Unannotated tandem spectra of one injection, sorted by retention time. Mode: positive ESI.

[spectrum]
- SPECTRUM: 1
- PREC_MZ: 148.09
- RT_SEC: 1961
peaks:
mass=92.907; rel_int=13
mass=94.101; rel_int=6
mass=95.070; rel_int=6
mass=103.041; rel_int=6
mass=106.950; rel_int=100
mass=107.894; rel_int=13
mass=118.837; rel_int=22
mass=120.062; rel_int=38
mass=120.884; rel_int=93
mass=131.062; rel_int=34

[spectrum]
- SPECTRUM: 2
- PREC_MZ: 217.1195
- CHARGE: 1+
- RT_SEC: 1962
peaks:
mass=108.849; rel_int=2
mass=109.959; rel_int=6
mass=132.930; rel_int=9
mass=139.082; rel_int=3
mass=145.025; rel_int=7
mass=157.167; rel_int=5
mass=158.060; rel_int=9
mass=161.088; rel_int=12
mass=173.035; rel_int=7
mass=174.038; rel_int=5
mass=175.032; rel_int=100
mass=175.982; rel_int=16
mass=177.212; rel_int=11
mass=189.096; rel_int=11
mass=189.939; rel_int=15
mass=199.022; rel_int=12
mass=200.183; rel_int=9
mass=202.205; rel_int=12

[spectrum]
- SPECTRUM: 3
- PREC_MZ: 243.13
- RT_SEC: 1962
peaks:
mass=133.087; rel_int=16
mass=135.942; rel_int=27
mass=147.065; rel_int=13
mass=149.080; rel_int=17
mass=157.011; rel_int=8
mass=157.810; rel_int=12
mass=158.992; rel_int=17
mass=159.996; rel_int=9
mass=161.076; rel_int=12
mass=162.125; rel_int=13
mass=163.054; rel_int=18
mass=171.117; rel_int=16
mass=173.133; rel_int=31
mass=175.007; rel_int=10
mass=187.036; rel_int=33
mass=188.987; rel_int=8
mass=197.060; rel_int=48
mass=198.985; rel_int=17
mass=199.947; rel_int=54
mass=201.043; rel_int=89
mass=202.070; rel_int=73
mass=203.115; rel_int=42
mass=214.242; rel_int=15
mass=215.174; rel_int=100
mass=216.159; rel_int=45
mass=217.155; rel_int=13
mass=225.200; rel_int=52
mass=226.031; rel_int=47

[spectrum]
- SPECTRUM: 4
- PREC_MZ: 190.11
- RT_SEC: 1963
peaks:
mass=63.920; rel_int=5
mass=109.096; rel_int=13
mass=111.042; rel_int=16
mass=118.990; rel_int=5
mass=122.115; rel_int=14
mass=124.026; rel_int=4
mass=133.058; rel_int=5
mass=134.031; rel_int=25
mass=135.128; rel_int=4
mass=144.151; rel_int=7
mass=144.972; rel_int=11
mass=147.004; rel_int=14
mass=148.033; rel_int=34
mass=148.957; rel_int=100
mass=149.976; rel_int=41
mass=161.031; rel_int=27
mass=162.090; rel_int=35
mass=163.201; rel_int=89
mass=171.966; rel_int=13
mass=173.041; rel_int=61
mass=175.153; rel_int=12

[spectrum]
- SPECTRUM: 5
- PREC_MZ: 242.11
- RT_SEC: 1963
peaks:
mass=85.017; rel_int=5
mass=114.034; rel_int=6
mass=122.033; rel_int=4
mass=126.128; rel_int=11
mass=132.861; rel_int=6
mass=134.112; rel_int=10
mass=138.167; rel_int=3
mass=162.060; rel_int=29
mass=166.055; rel_int=15
mass=171.217; rel_int=4
mass=174.020; rel_int=5
mass=183.962; rel_int=10
mass=185.192; rel_int=9
mass=186.119; rel_int=7
mass=189.995; rel_int=22
mass=195.926; rel_int=38
mass=198.038; rel_int=12
mass=198.982; rel_int=17
mass=200.085; rel_int=100
mass=201.257; rel_int=16
mass=202.109; rel_int=32
mass=210.167; rel_int=3
mass=212.211; rel_int=7
mass=214.015; rel_int=75
mass=215.025; rel_int=53
mass=224.110; rel_int=93
mass=225.205; rel_int=40
mass=227.006; rel_int=16

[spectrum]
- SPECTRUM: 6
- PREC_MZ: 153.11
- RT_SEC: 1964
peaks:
mass=81.112; rel_int=3
mass=84.964; rel_int=2
mass=93.003; rel_int=5
mass=94.893; rel_int=7
mass=95.870; rel_int=4
mass=96.901; rel_int=15
mass=106.930; rel_int=19
mass=109.065; rel_int=7
mass=109.981; rel_int=41
mass=110.881; rel_int=55
mass=112.068; rel_int=100
mass=121.119; rel_int=2
mass=124.977; rel_int=51
mass=126.052; rel_int=23
mass=135.011; rel_int=72
mass=136.101; rel_int=48

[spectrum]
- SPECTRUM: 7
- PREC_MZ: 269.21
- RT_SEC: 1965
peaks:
mass=110.030; rel_int=6
mass=111.060; rel_int=13
mass=129.005; rel_int=16
mass=130.836; rel_int=6
mass=139.168; rel_int=5
mass=166.032; rel_int=5
mass=167.089; rel_int=5
mass=179.893; rel_int=6
mass=187.235; rel_int=11
mass=189.040; rel_int=6
mass=197.131; rel_int=7
mass=199.174; rel_int=10
mass=200.059; rel_int=10
mass=209.092; rel_int=6
mass=210.253; rel_int=6
mass=211.117; rel_int=9
mass=212.169; rel_int=37
mass=213.102; rel_int=100
mass=215.193; rel_int=5
mass=225.175; rel_int=6
mass=227.159; rel_int=44
mass=227.995; rel_int=23
mass=231.257; rel_int=5
mass=241.131; rel_int=68
mass=251.158; rel_int=81
mass=252.084; rel_int=13
mass=253.230; rel_int=5
mass=254.180; rel_int=11

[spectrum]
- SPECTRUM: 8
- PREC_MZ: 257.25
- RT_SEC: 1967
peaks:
mass=78.990; rel_int=7
mass=88.884; rel_int=8
mass=102.932; rel_int=24
mass=109.091; rel_int=14
mass=117.012; rel_int=6
mass=120.972; rel_int=10
mass=134.982; rel_int=10
mass=149.113; rel_int=7
mass=163.107; rel_int=12
mass=165.146; rel_int=14
mass=172.805; rel_int=11
mass=174.923; rel_int=11
mass=176.228; rel_int=9
mass=186.926; rel_int=10
mass=197.247; rel_int=17
mass=199.195; rel_int=30
mass=205.156; rel_int=8
mass=211.264; rel_int=19
mass=215.206; rel_int=22
mass=216.150; rel_int=40
mass=217.170; rel_int=14
mass=217.989; rel_int=7
mass=219.141; rel_int=8
mass=223.928; rel_int=9
mass=229.141; rel_int=100
mass=230.055; rel_int=21
mass=239.068; rel_int=72
mass=240.255; rel_int=42

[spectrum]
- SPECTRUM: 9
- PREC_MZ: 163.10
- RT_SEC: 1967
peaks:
mass=81.083; rel_int=6
mass=92.882; rel_int=13
mass=94.887; rel_int=16
mass=104.085; rel_int=3
mass=107.098; rel_int=22
mass=110.072; rel_int=7
mass=119.122; rel_int=14
mass=120.051; rel_int=7
mass=121.007; rel_int=48
mass=121.959; rel_int=69
mass=123.006; rel_int=10
mass=132.830; rel_int=3
mass=134.063; rel_int=6
mass=135.024; rel_int=77
mass=136.086; rel_int=100
mass=142.997; rel_int=5
mass=145.057; rel_int=21
mass=146.083; rel_int=28
mass=148.158; rel_int=12

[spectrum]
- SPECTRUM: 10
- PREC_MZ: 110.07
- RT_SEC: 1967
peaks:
mass=68.028; rel_int=17
mass=68.938; rel_int=73
mass=78.903; rel_int=6
mass=80.898; rel_int=12
mass=83.010; rel_int=100
mass=92.984; rel_int=34
mass=94.981; rel_int=10

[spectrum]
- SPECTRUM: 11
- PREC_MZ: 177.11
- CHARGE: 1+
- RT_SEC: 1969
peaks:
mass=80.912; rel_int=4
mass=82.013; rel_int=18
mass=82.946; rel_int=19
mass=93.999; rel_int=10
mass=94.994; rel_int=6
mass=97.041; rel_int=9
mass=105.055; rel_int=5
mass=106.985; rel_int=4
mass=109.088; rel_int=4
mass=111.031; rel_int=7
mass=121.130; rel_int=12
mass=123.009; rel_int=9
mass=131.089; rel_int=10
mass=132.927; rel_int=12
mass=134.122; rel_int=13
mass=134.949; rel_int=86
mass=136.003; rel_int=100
mass=137.028; rel_int=17
mass=149.076; rel_int=48
mass=150.079; rel_int=40
mass=158.974; rel_int=34
mass=160.043; rel_int=61
mass=162.001; rel_int=15

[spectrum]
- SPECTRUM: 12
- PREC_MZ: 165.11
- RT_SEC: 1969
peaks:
mass=54.948; rel_int=4
mass=57.000; rel_int=3
mass=66.905; rel_int=3
mass=79.974; rel_int=5
mass=82.004; rel_int=13
mass=83.937; rel_int=12
mass=85.054; rel_int=2
mass=93.084; rel_int=6
mass=94.996; rel_int=28
mass=97.008; rel_int=5
mass=105.087; rel_int=5
mass=109.013; rel_int=32
mass=109.895; rel_int=4
mass=111.090; rel_int=12
mass=118.955; rel_int=12
mass=120.901; rel_int=3
mass=121.932; rel_int=7
mass=123.010; rel_int=63
mass=124.070; rel_int=68
mass=125.109; rel_int=16
mass=136.063; rel_int=12
mass=136.977; rel_int=100
mass=138.007; rel_int=33
mass=146.977; rel_int=60
mass=148.034; rel_int=31
mass=150.121; rel_int=11

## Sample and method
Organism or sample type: Spheciospongia vesparium
Acquired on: 7T LTQ FT Ultra, Thermo Fisher Scientific
Treatment: inhalant reef water
Method: reverse phase LC, positive ESI, FT-ICR
Setting: near-shore hard bottom reef
Material: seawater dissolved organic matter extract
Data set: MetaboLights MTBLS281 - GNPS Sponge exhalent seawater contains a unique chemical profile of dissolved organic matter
